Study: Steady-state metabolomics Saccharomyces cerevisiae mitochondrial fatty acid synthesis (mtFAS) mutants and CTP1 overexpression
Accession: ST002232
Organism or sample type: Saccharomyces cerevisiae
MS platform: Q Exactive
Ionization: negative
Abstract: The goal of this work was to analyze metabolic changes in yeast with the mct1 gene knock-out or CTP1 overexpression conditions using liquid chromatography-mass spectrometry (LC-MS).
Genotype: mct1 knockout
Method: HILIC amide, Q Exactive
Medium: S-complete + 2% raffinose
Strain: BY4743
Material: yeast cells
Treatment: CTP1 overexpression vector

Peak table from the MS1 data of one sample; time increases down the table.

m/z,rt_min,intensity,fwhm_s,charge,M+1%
115.921,1.08,4.6e6,1,1,9
98.956,1.08,6.1e6,3,-,-
98.025,1.08,3.9e6,3,-,-
132.031,1.08,3.7e6,2,-,-
261.835,1.09,6.4e6,1,-,-
83.025,1.09,4.8e6,1,-,-
257.845,1.09,3.7e6,1,-,-
180.883,1.09,3.0e6,1,-,-
260.839,1.09,1.0e7,1,1,10
194.928,1.09,6.1e6,2,-,-
232.883,1.09,6.0e6,2,-,-
138.971,1.09,3.0e6,2,-,-
176.998,1.10,7.5e6,2,-,-
122.036,1.10,5.3e6,1,-,-
128.036,1.11,6.6e6,5,1,6
82.030,1.12,6.1e6,2,-,-
81.046,1.13,4.6e6,2,-,-
106.045,1.13,3.3e6,2,-,-
117.929,1.15,3.1e6,12,-,-
134.895,1.18,1.3e7,1,-,-
136.892,1.18,4.2e6,1,-,-
106.045,1.18,3.1e6,2,-,-
260.839,1.18,3.1e6,1,-,-
163.063,1.19,1.4e7,2,1,11
136.052,1.19,1.2e7,3,-,-
225.089,1.19,1.1e7,2,1,12
150.067,1.19,1.0e7,3,-,-
155.037,1.19,9.9e6,2,-,-
185.083,1.19,9.3e6,3,1,13
107.025,1.19,9.2e6,3,-,-
184.063,1.19,8.8e6,2,-,-
146.036,1.19,8.8e6,2,-,-
123.057,1.19,8.6e6,16,1,7
200.094,1.19,8.6e6,2,-,-
237.089,1.19,8.1e6,2,1,15
162.068,1.19,8.0e6,6,1,9
212.094,1.19,7.7e6,2,-,-
202.074,1.19,6.2e6,2,-,-
158.047,1.19,5.5e6,2,-,-
211.074,1.19,5.3e6,2,-,-
108.057,1.19,5.3e6,7,-,-
216.089,1.19,5.1e6,2,-,-
182.047,1.19,5.0e6,2,-,-
147.031,1.19,4.9e6,2,-,-
110.036,1.19,4.8e6,3,-,-
201.078,1.19,4.6e6,2,-,-
252.100,1.19,4.6e6,1,-,-
159.031,1.19,4.6e6,2,-,-
81.046,1.19,4.6e6,2,-,-
134.073,1.19,4.5e6,3,-,-
158.036,1.19,4.5e6,2,-,-
174.067,1.19,4.5e6,3,-,-
188.094,1.19,4.4e6,2,-,-
228.089,1.19,4.4e6,2,-,-
117.021,1.19,4.3e6,2,-,-
224.094,1.19,4.0e6,2,-,-
176.998,1.19,4.0e6,2,-,-
197.083,1.19,4.0e6,3,1,22
170.047,1.19,3.9e6,2,-,-
190.074,1.19,3.7e6,2,-,-
141.021,1.19,3.6e6,1,-,-
104.026,1.19,3.5e6,2,-,-
172.052,1.19,3.5e6,2,-,-
152.003,1.19,3.4e6,2,-,-
108.021,1.19,3.3e6,2,-,-
199.063,1.19,3.3e6,2,-,-
135.068,1.19,3.1e6,2,-,-
264.100,1.19,3.1e6,2,-,-
170.073,1.19,3.0e6,2,-,-
255.100,1.19,2.9e6,2,-,-
226.074,1.19,2.9e6,2,-,-
160.063,1.19,2.9e6,2,-,-
249.089,1.19,2.9e6,1,-,-
212.058,1.19,2.8e6,2,-,-
156.057,1.19,1.3e7,2,-,-
183.068,1.19,1.2e7,2,-,-
89.015,1.19,1.2e7,2,-,-
146.073,1.19,1.2e7,6,-,-
196.063,1.19,8.8e6,2,1,13
189.078,1.19,8.0e6,3,1,11
160.052,1.19,7.7e6,3,-,-
161.083,1.19,7.7e6,3,-,-
115.030,1.19,7.6e6,2,-,-
82.030,1.19,7.1e6,2,-,-
143.037,1.19,6.7e6,2,-,-
223.074,1.19,4.9e6,1,-,-
181.052,1.19,4.7e6,2,-,-
130.046,1.19,4.4e6,2,-,-
135.057,1.19,4.3e6,3,-,-
251.105,1.19,4.1e6,2,-,-
195.068,1.19,4.0e6,2,-,-
222.079,1.19,3.4e6,2,-,-
117.046,1.19,3.3e6,4,-,-
230.105,1.19,3.2e6,2,-,-
241.084,1.19,3.0e6,2,-,-
144.044,1.19,2.9e6,2,-,-
229.084,1.19,2.7e6,2,-,-
81.046,1.24,5.2e6,5,-,-
179.883,1.25,6.6e6,2,-,-
136.892,1.25,5.7e6,1,-,-
260.839,1.25,3.5e6,2,-,-
82.030,1.25,7.2e6,3,-,-
107.038,1.25,4.4e6,4,-,-
141.021,1.25,3.9e6,1,-,-
117.021,1.25,3.8e6,3,-,-
208.063,1.25,2.8e6,4,-,-
106.045,1.28,3.4e6,2,-,-
144.044,1.28,2.7e6,5,-,-
82.030,1.29,6.9e6,2,-,-
179.883,1.30,5.4e6,1,-,-
82.030,1.30,3.8e6,1,-,-
227.105,1.31,4.0e6,7,-,-
162.079,1.31,3.0e6,13,-,-
82.030,1.33,6.1e6,2,-,-
134.895,1.35,1.4e7,2,-,-
259.839,1.35,1.3e7,1,-,-
179.883,1.35,4.5e6,2,-,-
136.892,1.35,3.9e6,2,-,-
264.100,1.35,3.1e6,2,-,-
165.078,1.35,2.9e6,12,-,-
243.100,1.35,2.9e6,2,-,-
159.031,1.36,5.4e6,2,-,-
117.021,1.36,4.4e6,2,-,-
141.021,1.36,4.1e6,2,-,-
223.074,1.36,4.0e6,2,-,-
108.021,1.36,3.8e6,2,-,-
152.002,1.36,2.7e6,2,-,-
82.030,1.36,6.1e6,2,-,-
106.045,1.36,4.4e6,3,-,-
107.038,1.36,3.9e6,2,-,-
121.028,1.36,2.9e6,2,-,-
96.964,1.37,4.4e6,4,-,-
82.030,1.39,4.6e6,2,-,-
96.964,1.40,3.9e6,12,-,-
176.998,1.41,4.1e6,3,-,-
173.047,1.41,7.6e6,3,1,9
96.057,1.41,7.3e6,4,-,-
82.030,1.41,6.0e6,1,-,-
177.078,1.41,5.6e6,4,-,-
108.057,1.41,5.6e6,12,-,-
81.046,1.41,4.5e6,6,-,-
204.089,1.41,3.0e6,3,-,-
116.026,1.41,1.6e7,3,-,-
186.079,1.41,1.6e7,3,1,11
147.068,1.41,1.6e7,4,-,-
172.063,1.41,1.5e7,3,1,12
92.026,1.41,1.5e7,3,-,-
198.079,1.41,1.3e7,3,1,12
122.036,1.41,1.2e7,3,-,-
89.015,1.41,1.2e7,3,1,7
225.089,1.41,1.0e7,3,1,16
210.079,1.41,1.0e7,3,-,-
146.036,1.41,1.0e7,3,-,-
173.083,1.41,9.3e6,4,-,-
175.063,1.41,9.1e6,3,1,11
184.063,1.41,9.1e6,3,1,12
155.037,1.41,8.6e6,2,1,14
93.010,1.41,8.5e6,3,-,-
237.089,1.41,8.1e6,2,1,18
187.063,1.41,7.7e6,3,-,-
169.052,1.41,7.6e6,3,-,-
119.025,1.41,7.4e6,3,-,-
161.047,1.41,6.9e6,3,-,-
120.021,1.41,6.8e6,2,-,-
147.031,1.41,6.6e6,2,-,-
149.047,1.41,6.3e6,3,1,10
143.037,1.41,6.3e6,3,-,-
182.047,1.41,6.0e6,3,1,12
211.074,1.41,6.0e6,3,-,-
158.047,1.41,5.9e6,2,-,-
159.031,1.41,5.7e6,2,-,-
239.105,1.41,5.3e6,3,-,-
174.079,1.41,4.8e6,3,-,-
117.021,1.41,4.7e6,2,-,-
141.021,1.41,4.7e6,2,-,-
181.052,1.41,4.5e6,2,-,-
223.074,1.41,4.5e6,2,-,-
108.021,1.41,4.4e6,2,-,-
158.036,1.41,4.2e6,3,-,-
104.026,1.41,4.2e6,2,-,-
130.046,1.41,3.8e6,3,-,-
200.058,1.41,3.8e6,2,-,-
138.068,1.41,3.8e6,4,-,-
164.047,1.41,3.7e6,3,-,-
205.073,1.41,3.7e6,4,-,-
132.021,1.41,3.7e6,2,-,-
144.044,1.41,3.6e6,2,-,-
99.020,1.41,3.4e6,2,-,-
195.068,1.41,3.3e6,3,-,-
118.005,1.41,3.2e6,2,-,-
222.079,1.41,3.2e6,3,-,-
249.089,1.41,3.2e6,3,-,-
226.074,1.41,3.1e6,2,-,-
243.100,1.41,3.0e6,3,-,-
79.030,1.41,2.9e6,3,-,-
150.031,1.41,2.9e6,3,-,-
144.021,1.41,2.8e6,2,-,-
148.063,1.41,2.7e6,2,-,-
264.100,1.42,3.8e6,2,-,-
124.015,1.42,2.9e6,2,-,-
152.003,1.43,3.1e6,3,-,-
155.037,1.43,8.7e6,1,-,-
170.047,1.43,5.0e6,3,-,-
252.100,1.43,4.9e6,3,1,16
158.073,1.43,4.8e6,4,-,-
259.839,1.44,1.5e7,2,-,-
179.883,1.44,4.5e6,2,-,-
266.116,1.44,3.6e6,3,-,-
339.120,1.44,2.8e6,1,-,-
307.195,1.44,3.8e6,4,1,18
293.179,1.45,1.1e7,5,1,17
299.109,1.45,4.4e6,4,-,-
471.267,1.45,3.5e6,4,-,-
337.205,1.45,2.9e6,4,-,-
259.839,1.46,1.1e7,1,-,-
573.208,1.46,9.6e6,1,1,41
134.895,1.46,6.1e6,2,-,-
365.073,1.46,5.1e6,1,-,-
279.163,1.46,4.4e6,4,1,14
179.883,1.46,3.6e6,1,-,-
148.052,1.46,1.6e7,1,-,-
89.015,1.46,1.3e7,1,-,-
146.036,1.46,1.2e7,1,-,-
155.037,1.46,1.1e7,1,-,-
107.025,1.46,1.1e7,1,-,-
184.063,1.46,9.4e6,4,-,-
173.047,1.46,9.0e6,4,-,-
169.052,1.46,7.8e6,1,-,-
161.047,1.46,7.0e6,4,-,-
149.047,1.46,6.9e6,1,-,-
159.031,1.46,6.2e6,1,-,-
214.074,1.46,6.1e6,4,-,-
182.047,1.46,6.1e6,1,-,-
120.021,1.46,6.0e6,1,-,-
147.031,1.46,5.5e6,1,-,-
117.021,1.46,5.3e6,1,-,-
110.036,1.46,5.1e6,4,-,-
141.021,1.46,5.1e6,1,-,-
170.047,1.46,4.9e6,4,-,-
158.036,1.46,4.6e6,4,-,-
188.058,1.46,4.4e6,4,-,-
223.074,1.46,4.3e6,1,-,-
181.052,1.46,4.1e6,4,-,-
176.998,1.46,4.0e6,1,-,-
190.074,1.46,3.8e6,4,-,-
108.021,1.46,3.7e6,1,-,-
199.074,1.46,3.1e6,4,-,-
160.063,1.46,3.0e6,1,-,-
241.084,1.46,3.0e6,4,-,-
118.005,1.46,2.9e6,1,-,-
132.021,1.46,2.9e6,4,-,-
106.045,1.47,4.2e6,3,-,-
309.174,1.47,5.3e6,5,-,-
91.034,1.48,2.8e6,2,-,-
353.200,1.49,3.1e6,5,1,22
279.127,1.49,4.1e6,3,-,-
213.089,1.50,1.3e7,4,1,12
225.089,1.50,1.3e7,4,-,-
210.079,1.50,1.1e7,3,-,-
196.063,1.50,1.0e7,2,-,-
237.089,1.50,9.2e6,2,-,-
82.030,1.50,5.4e6,1,-,-
252.100,1.50,5.4e6,4,-,-
239.105,1.50,5.0e6,3,-,-
119.062,1.50,4.9e6,2,-,-
130.046,1.50,4.7e6,2,-,-
195.068,1.50,4.1e6,2,-,-
185.047,1.50,4.1e6,4,-,-
251.105,1.50,3.7e6,4,-,-
187.074,1.50,3.7e6,3,-,-
144.044,1.50,3.6e6,3,-,-
266.116,1.50,3.4e6,2,-,-
222.079,1.50,3.4e6,2,-,-
238.085,1.50,3.4e6,2,-,-
226.073,1.50,3.3e6,2,-,-
264.100,1.50,3.3e6,2,-,-
249.089,1.50,3.2e6,2,-,-
255.100,1.50,3.2e6,2,-,-
212.058,1.50,3.0e6,2,-,-
235.074,1.50,2.8e6,3,-,-
229.084,1.50,2.7e6,2,-,-
327.180,1.51,3.4e6,4,-,-
297.153,1.51,1.5e7,4,1,17
653.302,1.51,1.2e7,6,1,38
259.839,1.53,1.2e7,2,-,-
303.126,1.53,1.2e7,1,1,14
134.895,1.53,1.1e7,1,-,-
179.883,1.53,3.5e6,2,-,-
136.892,1.53,3.4e6,2,-,-
302.129,1.53,3.0e6,3,-,-
147.031,1.55,7.3e6,2,-,-
143.037,1.55,6.9e6,2,-,-
141.021,1.55,5.3e6,1,-,-
144.044,1.55,3.7e6,1,-,-
106.045,1.55,3.3e6,1,-,-
134.895,1.55,6.8e6,1,-,-
226.830,1.55,5.0e6,1,-,-
126.905,1.58,1.2e7,4,-,-
288.114,1.58,7.3e6,1,-,-
259.839,1.58,5.3e6,2,-,-
226.830,1.58,4.2e6,2,-,-
106.045,1.58,3.5e6,1,-,-
92.026,1.58,1.4e7,1,-,-
146.036,1.58,1.0e7,2,-,-
89.015,1.58,9.7e6,2,-,-
150.067,1.58,8.7e6,2,1,11
155.037,1.58,7.7e6,1,-,-
95.025,1.58,7.0e6,2,-,-
82.030,1.58,6.4e6,1,-,-
108.057,1.58,5.6e6,2,-,-
158.047,1.58,5.0e6,2,-,-
170.047,1.58,4.8e6,2,-,-
81.046,1.58,4.2e6,3,-,-
117.021,1.58,3.9e6,2,-,-
108.021,1.58,3.6e6,1,-,-
134.060,1.58,3.5e6,2,-,-
82.030,1.62,6.9e6,1,-,-
136.052,1.62,1.4e7,2,-,-
106.045,1.62,6.1e6,2,-,-
104.026,1.62,5.6e6,2,-,-
259.839,1.62,4.6e6,2,-,-
134.895,1.62,4.4e6,1,-,-
130.046,1.62,3.8e6,2,-,-
99.020,1.62,3.1e6,2,-,-
106.046,1.62,3.1e6,2,-,-
146.047,1.62,2.7e6,2,-,-
82.030,1.66,6.1e6,4,-,-
275.094,1.66,4.2e6,6,-,-
85.004,1.68,5.2e6,41,-,-
241.996,1.69,4.0e6,4,-,-
195.139,1.69,3.0e6,4,1,16
269.131,1.71,3.3e6,4,1,17
915.600,1.71,2.8e6,5,1,63
146.036,1.72,1.2e7,2,-,-
155.037,1.72,1.2e7,1,-,-
237.089,1.72,8.6e6,1,-,-
182.047,1.72,7.5e6,1,-,-
82.030,1.72,6.2e6,4,-,-
170.047,1.72,5.5e6,1,-,-
252.100,1.72,5.4e6,2,-,-
223.074,1.72,5.2e6,1,-,-
117.021,1.72,5.2e6,1,-,-
141.021,1.72,5.0e6,1,-,-
107.038,1.72,4.5e6,1,-,-
108.021,1.72,4.4e6,2,-,-
104.026,1.72,4.3e6,2,-,-
199.074,1.72,3.5e6,2,-,-
264.100,1.72,3.5e6,2,-,-
238.085,1.72,3.2e6,1,-,-
144.044,1.72,3.1e6,1,-,-
148.063,1.72,2.9e6,1,-,-
158.056,1.72,2.9e6,2,-,-
241.084,1.72,2.8e6,11,-,-
81.046,1.73,3.7e6,6,-,-
134.895,1.73,1.6e7,1,-,-
681.297,1.73,1.2e7,3,1,42
431.139,1.73,1.0e7,5,-,-
447.134,1.73,8.6e6,3,1,18
379.216,1.73,8.1e6,6,1,22
136.892,1.73,5.4e6,2,-,-
697.291,1.73,4.4e6,3,1,30
199.007,1.73,4.8e6,4,1,10
671.268,1.73,2.8e6,3,-,-
82.030,1.76,5.8e6,2,-,-
106.045,1.76,4.2e6,2,-,-
291.196,1.77,1.3e7,3,1,20
124.992,1.77,5.9e6,4,-,-
533.081,1.77,4.8e6,1,-,-
289.110,1.77,4.8e6,1,-,-
443.247,1.77,4.3e6,3,1,31
365.200,1.77,3.7e6,1,-,-
447.064,1.77,3.3e6,1,1,37
269.078,1.77,3.2e6,1,-,-
136.892,1.78,5.5e6,2,-,-
233.155,1.80,1.3e7,4,-,-
83.025,1.80,1.3e7,1,-,-
247.170,1.80,1.2e7,4,1,12
82.954,1.80,1.0e7,2,-,-
313.217,1.80,6.3e6,3,-,-
331.228,1.80,4.7e6,4,1,25
221.155,1.80,8.3e6,4,1,17
277.144,1.80,6.7e6,4,1,24
267.233,1.82,8.7e6,4,-,-
373.045,1.82,4.9e6,4,-,-
279.233,1.82,1.3e7,4,1,22
211.134,1.82,4.8e6,3,-,-
248.080,1.82,4.2e6,3,2,33
91.022,1.82,3.5e6,3,-,-
301.166,1.82,3.0e6,6,-,-
207.139,1.82,2.8e6,3,-,-
417.251,1.83,6.0e6,2,-,-
385.146,1.83,4.2e6,3,-,-
656.501,1.83,3.5e6,2,1,49
352.188,1.83,1.1e7,3,-,-
695.453,1.83,1.1e7,3,1,38
434.158,1.83,8.5e6,3,-,-
82.030,1.83,4.5e6,1,-,-
111.020,1.83,2.8e6,4,-,-
84.951,1.83,1.2e7,2,-,-
283.191,1.83,1.0e7,3,-,-
